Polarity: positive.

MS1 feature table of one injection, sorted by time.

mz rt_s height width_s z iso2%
282.275 1023 7.0e1 3 - -
392.307 1023 6.3e1 3 - -
975.539 1023 5.4e1 7 - -
601.529 1023 3.5e1 4 - -
968.614 1023 2.9e1 7 - -
894.479 1023 2.1e1 3 - -
284.185 1023 6.6e1 5 - -
336.314 1023 2.5e1 3 - -
611.503 1023 1.8e1 6 - -
553.424 1023 1.8e1 2 - -
915.448 1023 1.7e1 4 - -
650.651 1024 7.2e1 3 - -
193.158 1024 4.8e1 2 - -
975.525 1024 4.5e1 5 - -
267.178 1024 3.5e1 4 - -
173.137 1024 1.9e1 4 - -
557.462 1024 3.2e1 7 - -
487.365 1025 3.7e1 4 - -
529.433 1025 2.0e1 5 - -
581.460 1025 1.9e1 3 - -
658.607 1025 5.5e1 4 - -
585.497 1025 3.7e1 11 - -
706.678 1025 3.1e1 4 - -
512.510 1025 2.6e1 5 - -
894.467 1025 2.3e1 6 - -
584.469 1025 2.0e1 3 - -
630.578 1026 6.2e1 8 - -
694.660 1026 5.2e1 5 - -
510.492 1026 3.8e1 4 - -
655.594 1026 3.4e1 12 - -
112.086 1026 2.4e1 13 - -
484.377 1026 2.3e1 5 - -
515.420 1026 1.9e1 4 - -
635.601 1026 6.2e1 5 - -
616.557 1026 6.1e1 6 - -
588.534 1026 5.5e1 17 - -
526.525 1026 5.3e1 5 - -
720.693 1026 4.4e1 9 - -
391.285 1026 3.6e1 7 - -
573.502 1026 3.6e1 3 - -
